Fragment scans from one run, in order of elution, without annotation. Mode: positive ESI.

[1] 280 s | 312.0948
productMz: [92.0134,102.0611,112.8889,130.0619,131.0397,177.0220,177.0388]
rel_int: [0.50,0.50,0.50,1.00,0.50,0.50,1.00]

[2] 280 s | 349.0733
productMz: [124.0011,124.0105,139.9947,140.0080,156.0335,167.9884,187.9993,200.0175,218.0298,317.0423]
rel_int: [1.00,0.66,0.08,0.08,0.08,0.08,0.08,0.62,0.08,0.08]

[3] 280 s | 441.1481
productMz: [206.0362,222.0004,237.9790,239.9949,241.9735,241.9932,280.0428,311.0706,351.0459,393.0746]
rel_int: [0.50,0.50,1.00,0.50,0.50,0.50,0.50,0.50,0.50,0.50]

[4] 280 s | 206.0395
productMz: [45.0444,74.0046,82.9963,84.0777,96.0424,118.0529,119.0596,119.0719,144.0709,147.0581]
rel_int: [0.67,0.33,1.00,0.33,0.67,0.33,0.33,0.67,0.67,0.67]

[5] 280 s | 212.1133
productMz: [40.9588,44.0456,67.0281,94.0355,111.0585,123.0656,124.0496,134.0683,136.0607,137.0640]
rel_int: [0.32,0.08,0.08,0.08,0.08,0.08,0.08,0.08,1.00,0.08]

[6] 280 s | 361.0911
productMz: [96.0094,121.9938,124.0089,140.0097,156.0247,167.9939,182.0056,200.0175,214.0436,343.0721]
rel_int: [0.12,0.08,0.70,0.12,0.12,0.20,0.08,1.00,0.08,0.16]

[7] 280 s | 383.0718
productMz: [84.0416,116.0688,130.0523,189.9755,222.0067,236.0277,254.0332,319.0170,351.0380,383.0677]
rel_int: [0.40,0.60,0.40,1.00,1.00,0.60,0.60,0.80,0.80,0.60]

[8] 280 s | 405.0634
productMz: [72.0759,206.0322,206.0503,222.0067,244.0721,244.0875,247.9556,285.1001]
rel_int: [0.05,0.20,0.05,1.00,0.20,0.05,0.05,0.05]

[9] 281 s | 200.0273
productMz: [54.9881,56.9624,67.9795,67.9865,70.0586,96.0109,98.9731,121.9908,123.9934,124.0028]
rel_int: [0.40,0.20,0.40,0.40,0.20,0.60,1.00,0.20,0.20,0.40]

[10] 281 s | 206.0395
productMz: [45.0445,45.0492,62.9783,71.0501,74.0264,82.9925,84.0430,86.0934,119.0705,145.0899]
rel_int: [1.00,0.33,0.33,0.33,0.33,1.00,0.67,0.33,0.67,0.67]

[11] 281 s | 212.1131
productMz: [40.9597,83.0450,94.0315,94.0397,109.0346,111.0660,134.0619,136.0673,148.0602,212.1156]
rel_int: [0.25,0.25,0.13,0.25,0.25,0.25,0.25,1.00,0.25,0.38]

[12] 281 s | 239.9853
productMz: [40.9615,86.0321,98.9731,126.0533,154.0669,165.0491,165.0600,166.0671,168.0924,179.0753]
rel_int: [1.00,0.10,0.10,0.10,0.10,0.10,0.21,0.10,0.21,0.10]

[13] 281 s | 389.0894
productMz: [129.0495,150.0710,172.1060,174.0118,188.0264,206.0404]
rel_int: [0.03,0.03,0.03,0.05,0.03,1.00]

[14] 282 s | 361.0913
productMz: [81.0707,96.0136,121.9877,124.0075,156.0354,167.9958,182.0171,200.0217,311.0535,325.0770]
rel_int: [0.08,0.05,0.08,0.67,0.13,0.22,0.10,1.00,0.08,0.13]

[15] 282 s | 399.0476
productMz: [40.9633,69.0309,97.0228,97.0297,102.0527,118.0805,124.0090,136.0641,145.0306,250.0891]
rel_int: [0.60,0.20,0.40,0.80,0.40,0.20,0.20,1.00,0.20,0.80]

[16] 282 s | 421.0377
productMz: [114.8895,200.0217,200.0435,205.9617,219.9681,222.0069,237.2557,237.9857,260.0305,260.0509]
rel_int: [0.04,0.16,0.04,0.04,0.04,1.00,0.04,1.00,0.04,0.04]

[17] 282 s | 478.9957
productMz: [112.8980,206.0384,222.0048,222.0258,237.9640,237.9879,238.0095,296.0105,296.0370,405.0584]
rel_int: [0.11,0.11,0.46,0.57,0.11,1.00,0.34,0.11,0.11,0.11]

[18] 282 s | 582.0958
productMz: [184.0741,222.0090,237.9879,351.0462,383.0708,388.9930,399.0428,399.0540,564.0422,564.0723]
rel_int: [0.08,0.55,0.25,0.17,0.41,0.17,0.69,1.00,0.17,0.17]

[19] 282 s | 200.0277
productMz: [42.0324,56.0529,56.9677,67.9794,69.0624,70.0621,84.0417,96.0053,98.9716,123.9996]
rel_int: [0.07,0.35,0.07,0.21,0.07,0.07,1.00,0.07,0.28,0.14]

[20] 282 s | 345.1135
productMz: [166.0489,184.0435,184.0683,189.0489,191.0636,235.0594,249.0677,267.0840,295.0778,309.0886]
rel_int: [0.50,0.50,0.50,1.00,0.50,1.00,0.75,0.75,0.75,0.75]

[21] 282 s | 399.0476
productMz: [40.9633,97.0283,102.0483,102.0625,136.0591,163.0494,205.9535,237.9790,250.0778,250.0867]
rel_int: [0.29,0.72,0.29,0.43,0.58,0.29,0.29,0.29,0.29,1.00]

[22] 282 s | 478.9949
productMz: [112.8934,222.0130,237.9899]
rel_int: [0.13,0.66,1.00]

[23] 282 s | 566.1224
productMz: [206.0362,222.0109,351.0354,373.0379,383.0540,383.0870,404.9083,404.9252,548.1232,566.1229]
rel_int: [0.24,0.18,0.18,0.12,0.74,0.62,0.18,0.18,0.12,1.00]

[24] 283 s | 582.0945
productMz: [222.0026,222.0151,237.9920,383.0458,383.0568,383.0760,389.0093,399.0565,399.0734,582.0989]
rel_int: [0.58,0.65,0.22,0.15,0.15,0.29,0.15,0.49,0.15,1.00]

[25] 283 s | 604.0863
productMz: [206.0322,222.0151,237.2490,237.9834,297.2567,297.2712,405.0525,421.0218,421.0535,604.0857]
rel_int: [0.04,1.00,0.04,0.79,0.09,0.09,0.17,0.09,0.09,0.09]

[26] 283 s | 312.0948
productMz: [112.8904,177.0276,237.9725,237.9899,238.0029]
rel_int: [1.00,1.00,1.00,1.00,1.00]

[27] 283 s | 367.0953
productMz: [161.9782,174.0080,206.0302,220.0471,222.0109,224.0360,303.0361,303.0533,317.0798,335.0638]
rel_int: [0.25,0.50,1.00,0.50,0.25,0.50,0.25,0.50,0.25,0.75]

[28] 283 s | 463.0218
productMz: [206.0423,222.0005]
rel_int: [0.25,1.00]

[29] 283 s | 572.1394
productMz: [206.0403,222.0130,237.9942,351.0091,388.9373,388.9567,389.1036]
rel_int: [1.00,0.10,0.20,0.10,0.10,0.10,0.67]

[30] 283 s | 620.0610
productMz: [222.0067,222.0298,237.2469,237.9877,421.0045,421.0218,421.0622,436.9620,458.9814,556.2098]
rel_int: [0.29,0.17,0.06,1.00,0.06,0.23,0.06,0.06,0.06,0.11]

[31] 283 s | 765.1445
productMz: [237.9812,566.0928,566.1196,566.1597,581.9972,582.0854,582.1396,604.0891,747.1403,765.1467]
rel_int: [0.12,0.37,0.50,0.12,0.12,0.74,0.12,0.12,0.12,1.00]

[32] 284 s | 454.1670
productMz: [340.1193,437.1179,437.1414,437.1708,454.1624]
rel_int: [0.18,0.35,0.35,0.18,1.00]

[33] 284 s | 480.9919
productMz: [222.0069,222.0236,237.9726,237.9813,239.9777,239.9951,399.0399]
rel_int: [1.00,1.00,0.50,0.75,0.50,0.25,0.25]

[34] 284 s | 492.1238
productMz: [208.9796,237.9813,377.0875,377.1176,474.1331,492.1179]
rel_int: [0.40,0.20,0.20,0.20,0.40,1.00]

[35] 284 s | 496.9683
productMz: [222.0131,237.9965,239.9733,239.9994,399.0203,399.0680,446.9442]
rel_int: [0.09,1.00,0.09,0.27,0.18,0.09,0.09]

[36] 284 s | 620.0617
productMz: [222.0152,237.9878,399.0427,420.8894,421.0307,427.9501,437.0034,437.0357,560.9958,561.1823]
rel_int: [0.35,1.00,0.02,0.02,0.30,0.02,0.04,0.04,0.04,0.02]

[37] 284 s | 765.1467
productMz: [222.0006,237.9835,564.0788,566.0864,566.1098,582.0721,582.0958,582.1196,765.1392,765.1548]
rel_int: [0.25,0.25,0.25,0.50,0.75,0.75,0.50,0.50,1.00,0.99]

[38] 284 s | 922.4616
productMz: [237.9878,239.9777,607.3300,765.1470]
rel_int: [1.00,0.50,0.50,0.50]

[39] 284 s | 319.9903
productMz: [70.0692,222.0069,237.9943,238.0073]
rel_int: [1.00,1.00,1.00,1.00]

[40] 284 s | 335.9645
productMz: [219.9764,237.9878]
rel_int: [0.09,1.00]

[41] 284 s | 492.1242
productMz: [160.9034,222.0069,237.9813,238.0008,239.9842,293.0513,359.0850,474.1087,474.1270,492.1272]
rel_int: [0.27,0.14,0.14,0.14,0.14,0.14,0.14,0.27,0.27,1.00]

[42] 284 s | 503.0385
productMz: [176.8763,205.9617,222.0173,237.9900,243.9142]
rel_int: [0.29,0.14,0.43,1.00,0.14]

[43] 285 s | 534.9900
productMz: [176.8670,237.2621,237.9878,239.9864,336.0858]
rel_int: [0.02,0.02,1.00,0.02,0.04]

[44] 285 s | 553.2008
productMz: [176.8632,222.0194,225.9606,237.9856,303.9323,535.1988,553.2016]
rel_int: [0.11,0.11,0.11,0.53,0.11,0.11,1.00]

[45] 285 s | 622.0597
productMz: [176.8707,222.0110,224.0046,235.9738,237.9856,238.9795,239.9929,421.0249,423.0283,423.0544]
rel_int: [0.04,0.29,0.17,0.09,0.64,0.09,1.00,0.09,0.22,0.17]

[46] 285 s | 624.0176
productMz: [225.9669,237.9856,424.9931,436.9886,437.0210]
rel_int: [0.07,1.00,0.03,0.03,0.07]

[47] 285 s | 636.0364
productMz: [237.9878,437.0122]
rel_int: [1.00,0.09]

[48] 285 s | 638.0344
productMz: [176.8763,237.9943,239.0013,239.2403,239.9864,436.9945,437.0327,439.0061,439.0414,439.0974]
rel_int: [0.04,1.00,0.07,0.02,0.89,0.05,0.04,0.15,0.05,0.04]

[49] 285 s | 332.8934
productMz: [136.9374]
rel_int: [1.00]

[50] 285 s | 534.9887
productMz: [237.9877]
rel_int: [1.00]

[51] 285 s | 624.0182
productMz: [176.8800,225.9689,237.9834,238.9903,239.9884,424.9842,424.9987,437.0237,437.0355]
rel_int: [0.04,0.12,1.00,0.03,0.03,0.06,0.04,0.06,0.04]

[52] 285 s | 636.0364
productMz: [237.9877,436.9944]
rel_int: [1.00,0.08]

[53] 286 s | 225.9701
productMz: [102.9674]
rel_int: [1.00]

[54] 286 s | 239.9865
productMz: [40.9606,94.9248]
rel_int: [1.00,0.03]

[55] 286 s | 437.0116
productMz: [40.9606,94.9316,138.9327,138.9393,178.8684,205.9515,237.9920,238.9881,239.9884,240.9843]
rel_int: [0.03,0.02,0.03,0.03,0.03,0.03,1.00,0.18,0.13,0.12]

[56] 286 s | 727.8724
productMz: [136.9390,234.9172,237.9834,332.8989,334.8914,335.9647,433.9417,531.8845,531.9072,531.9429]
rel_int: [0.02,0.12,0.65,0.13,0.04,1.00,0.86,0.04,0.05,0.05]

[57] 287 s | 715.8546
productMz: [136.9357,176.8781,225.9689,234.9172,321.9477,323.9477,332.8937,421.9305,519.8937,519.9386]
rel_int: [0.05,0.05,0.96,0.44,0.05,1.00,0.31,0.99,0.07,0.05]

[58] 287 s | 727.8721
productMz: [234.9193,236.9158,237.9898,332.8860,333.8867,334.8965,335.9028,335.9646,433.9417,531.9233]
rel_int: [0.17,0.04,0.87,0.17,0.05,0.06,0.03,0.98,1.00,0.04]

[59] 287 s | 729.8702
productMz: [176.8743,234.9150,236.9180,237.9920,239.9884,334.8965,335.9594,337.9715,433.9475,435.9433]
rel_int: [0.10,0.21,0.09,1.00,0.45,0.10,0.88,0.77,0.57,0.81]

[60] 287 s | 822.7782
productMz: [136.9423,234.9129,332.8988,430.8706,528.8425,626.8282]
rel_int: [0.03,0.23,1.00,0.36,0.41,0.03]

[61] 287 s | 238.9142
productMz: [40.9624,138.9409]
rel_int: [1.00,0.03]

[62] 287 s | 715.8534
productMz: [136.9407,176.8800,225.9626,234.9193,323.9477,332.8963,419.9182,421.9161,519.8777,519.8937]
rel_int: [0.08,0.06,0.71,0.25,1.00,0.36,0.05,0.86,0.09,0.05]

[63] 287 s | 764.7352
productMz: [176.8762,234.9086,274.8629,371.6820,372.8262,421.9363,469.3564,470.8157,568.7673,568.8041]
rel_int: [0.32,0.03,0.02,0.02,1.00,0.02,0.02,0.35,0.06,0.08]

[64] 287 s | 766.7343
productMz: [136.9440,176.8725,178.8646,332.8911,372.8343,374.8204,470.8188,472.7997,570.7765,570.8033]
rel_int: [0.08,0.34,0.14,0.08,0.65,1.00,0.27,0.54,0.17,0.11]

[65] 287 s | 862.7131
productMz: [136.9456,176.8706,176.8912,234.9193,332.8937,372.8207,469.3503,470.8036,568.7807,666.7714]
rel_int: [0.05,0.24,0.05,0.05,0.05,0.68,0.05,1.00,0.94,0.50]

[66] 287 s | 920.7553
productMz: [136.9341,234.9236,332.8937,430.8647,528.8553,626.8246]
rel_int: [0.02,0.06,0.39,0.25,1.00,0.43]

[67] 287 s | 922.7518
productMz: [332.8911,334.8811,430.8793,432.8709,528.8521,530.8544,568.7841,626.8387,628.8281,666.7568]
rel_int: [0.53,0.31,0.25,0.24,0.82,1.00,0.09,0.24,0.45,0.10]

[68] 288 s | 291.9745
productMz: [94.9247,193.9941]
rel_int: [0.29,1.00]

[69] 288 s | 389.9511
productMz: [136.9406,194.0020]
rel_int: [0.17,1.00]

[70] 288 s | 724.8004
productMz: [136.9374,234.9171,332.8937,430.8734,528.8521]
rel_int: [0.05,0.28,1.00,0.13,0.05]

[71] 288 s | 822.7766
productMz: [136.9357,234.9171,332.8988,430.8676,528.8489,626.8281,626.8527]
rel_int: [0.03,0.12,1.00,0.36,0.41,0.04,0.03]

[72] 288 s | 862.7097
productMz: [136.9374,176.8837,234.9064,234.9214,332.8834,372.8289,430.8676,470.8065,568.7940,666.7568]
rel_int: [0.05,0.15,0.05,0.05,0.07,0.83,0.05,1.00,0.90,0.60]

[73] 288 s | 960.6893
productMz: [176.8725,234.9128,332.8885,372.8370,470.8127,528.8424,568.7907,666.7495,764.7423,862.7144]
rel_int: [0.04,0.04,0.04,0.14,0.24,0.06,0.53,1.00,0.44,0.04]

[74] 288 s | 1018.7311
productMz: [332.8885,430.8530,528.8553,624.8770,626.8105,724.8013,822.7277,822.7801,920.7493]
rel_int: [0.26,0.13,1.00,0.02,0.98,0.10,0.04,0.06,0.02]

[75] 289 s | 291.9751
productMz: [94.9275,94.9316,193.9980]
rel_int: [0.35,0.06,1.00]

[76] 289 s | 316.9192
productMz: [136.9390,136.9620]
rel_int: [1.00,0.03]

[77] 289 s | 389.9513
productMz: [136.9374,194.0000]
rel_int: [0.10,1.00]

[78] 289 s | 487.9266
productMz: [136.9374,193.9961,234.9150,291.9768]
rel_int: [0.12,1.00,0.03,0.05]

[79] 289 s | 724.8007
productMz: [136.9390,234.9150,332.8937,430.8763,528.8424]
rel_int: [0.04,0.29,1.00,0.13,0.04]

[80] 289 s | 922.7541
productMz: [234.9171,332.8937,334.8888,430.8676,432.8680,528.8392,530.8478,626.8281,628.8174,666.7422]
rel_int: [0.09,0.49,0.27,0.17,0.17,0.55,1.00,0.20,0.36,0.04]

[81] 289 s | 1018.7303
productMz: [234.9214,332.8885,430.8589,528.8424,626.8316,724.7786,724.8013,822.7639]
rel_int: [0.03,0.23,0.14,0.87,1.00,0.07,0.11,0.05]

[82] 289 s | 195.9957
productMz: [40.9606]
rel_int: [1.00]

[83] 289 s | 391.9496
productMz: [40.9615,94.9316,136.9374,138.9376,176.8799,193.9961,195.0015,195.9996]
rel_int: [0.11,0.04,0.09,0.08,0.03,1.00,0.03,0.88]

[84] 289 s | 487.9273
productMz: [136.9390,193.9981,234.9172,291.9720]
rel_int: [0.15,1.00,0.04,0.04]

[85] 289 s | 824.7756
productMz: [136.9423,234.9150,236.9093,332.8988,334.8914,430.8705,432.8709,528.8553,530.8511,628.8246]
rel_int: [0.07,0.21,0.15,1.00,0.77,0.32,0.38,0.25,0.49,0.08]

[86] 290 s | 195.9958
productMz: [40.9615]
rel_int: [1.00]

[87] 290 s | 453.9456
productMz: [136.9439,257.9949,295.9474]
rel_int: [0.05,0.82,1.00]

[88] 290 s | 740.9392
productMz: [193.9942,234.9107,291.9745,332.8937,349.0242,389.9550,447.0092,487.9337,544.9955,642.9702]
rel_int: [0.41,0.06,0.54,0.06,0.67,0.58,1.00,0.05,0.13,0.04]

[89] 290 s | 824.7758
productMz: [234.9129,236.9136,332.8937,334.8914,372.8235,430.8647,432.8651,470.8005,528.8489,530.8479]
rel_int: [0.19,0.13,1.00,0.88,0.09,0.29,0.43,0.08,0.30,0.63]

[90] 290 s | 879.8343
productMz: [136.9374,234.9107,291.9745,332.8988,389.9466,430.8705,487.9337,528.8586,585.8988,683.8905]
rel_int: [0.03,0.05,0.16,0.33,0.98,0.21,0.59,0.19,1.00,0.14]

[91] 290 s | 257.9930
productMz: [257.9881]
rel_int: [1.00]

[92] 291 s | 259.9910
productMz: [40.9606]
rel_int: [1.00]

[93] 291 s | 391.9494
productMz: [40.9597,94.9315,136.9357,138.9376,193.9941,195.9976]
rel_int: [0.15,0.02,0.12,0.10,1.00,0.90]

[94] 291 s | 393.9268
productMz: [40.9615,96.9244,136.9406,138.9326,189.9057,194.0000,195.9897,197.0101,197.9915,295.9497]
rel_int: [0.13,0.04,0.04,0.07,0.07,0.26,0.71,0.04,0.14,1.00]

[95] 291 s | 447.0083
productMz: [193.9980]
rel_int: [1.00]

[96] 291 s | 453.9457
productMz: [136.9390,257.9948,295.9497]
rel_int: [0.03,1.00,0.98]

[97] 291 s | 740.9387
productMz: [193.9980,234.9279,291.9792,332.9090,349.0267,389.9576,447.0091,487.9336,544.9888]
rel_int: [0.39,0.06,0.65,0.08,0.62,0.76,1.00,0.06,0.14]

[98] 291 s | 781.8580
productMz: [136.9423,193.9980,234.9128,291.9720,332.8885,389.9493,430.8675,487.9181,528.8455,585.8884]
rel_int: [0.02,0.10,0.09,0.22,0.28,1.00,0.09,0.30,0.03,0.26]

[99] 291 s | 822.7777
productMz: [136.9373,234.9171,332.8911,430.8704,528.8488,626.8174]
rel_int: [0.03,0.14,1.00,0.27,0.40,0.04]

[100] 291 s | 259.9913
productMz: [40.9606,77.0317,91.0468,91.0548,95.0452,119.0412,123.0390]
rel_int: [1.00,0.04,0.04,0.08,0.04,0.08,0.04]

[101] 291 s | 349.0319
productMz: [193.9980,194.7503]
rel_int: [1.00,0.03]

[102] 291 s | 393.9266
productMz: [40.9615,94.9315,136.9340,136.9472,138.9359,189.9018,193.9941,195.9917,197.9975,295.9473]
rel_int: [0.31,0.09,0.06,0.06,0.09,0.12,0.40,1.00,0.38,0.98]

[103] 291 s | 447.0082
productMz: [193.9960]
rel_int: [1.00]

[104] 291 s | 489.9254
productMz: [136.9373,138.9376,193.9960,194.9975,195.9956,234.9193,236.9114,291.9840,293.9635]
rel_int: [0.12,0.07,1.00,0.02,0.62,0.02,0.04,0.02,0.04]

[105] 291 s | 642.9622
productMz: [193.9980,234.9149,291.9720,349.0319,389.9493,447.0062]
rel_int: [1.00,0.05,0.45,0.52,0.07,0.09]

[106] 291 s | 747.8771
productMz: [257.9948,295.9521,332.8962,393.9247,491.9086,589.8884]
rel_int: [0.04,0.25,0.02,0.50,1.00,0.28]

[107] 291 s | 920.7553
productMz: [136.9439,234.9193,234.9279,332.8987,430.8734,528.8520,626.8245]
rel_int: [0.03,0.08,0.03,0.43,0.27,1.00,0.44]

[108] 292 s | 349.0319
productMz: [193.3997,193.9962]
rel_int: [0.03,1.00]

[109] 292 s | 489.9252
productMz: [136.9374,138.9343,176.8763,193.9981,195.9977,234.9129,236.9202,291.9817,293.9637]
rel_int: [0.13,0.06,0.04,1.00,0.59,0.03,0.02,0.03,0.04]

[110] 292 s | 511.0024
productMz: [193.9962,257.2123,257.9904,295.9450]
rel_int: [0.28,0.02,1.00,0.57]

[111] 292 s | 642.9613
productMz: [136.9407,193.9981,234.9258,291.9745,349.0321,389.9439,447.0093]
rel_int: [0.02,1.00,0.06,0.40,0.52,0.09,0.11]

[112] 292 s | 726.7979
productMz: [136.9390,234.9151,236.9158,332.8912,334.8914,372.8235,430.8677,432.8622,528.8555,530.8383]
rel_int: [0.07,0.38,0.22,0.89,1.00,0.06,0.11,0.18,0.05,0.09]

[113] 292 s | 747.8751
productMz: [234.9151,257.9927,295.9523,393.9277,491.8964,589.8751]
rel_int: [0.03,0.04,0.20,0.47,1.00,0.22]

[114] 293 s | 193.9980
productMz: [57.0579]
rel_int: [1.00]

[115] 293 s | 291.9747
productMz: [94.9302,136.9390,193.9981]
rel_int: [0.03,0.06,1.00]

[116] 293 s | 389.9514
productMz: [136.9390,193.9981]
rel_int: [0.07,1.00]

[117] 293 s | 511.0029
productMz: [194.0020,257.9927,295.9450]
rel_int: [0.21,1.00,0.54]

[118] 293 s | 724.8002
productMz: [136.9357,234.9172,332.8912,430.8765,528.8361]
rel_int: [0.04,0.36,1.00,0.13,0.04]

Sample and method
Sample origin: Homo sapiens
MS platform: ABI Sciex 6600 TripleTOF
Genotype: wild type
Strain: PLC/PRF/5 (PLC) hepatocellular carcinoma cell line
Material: Cultured cells
This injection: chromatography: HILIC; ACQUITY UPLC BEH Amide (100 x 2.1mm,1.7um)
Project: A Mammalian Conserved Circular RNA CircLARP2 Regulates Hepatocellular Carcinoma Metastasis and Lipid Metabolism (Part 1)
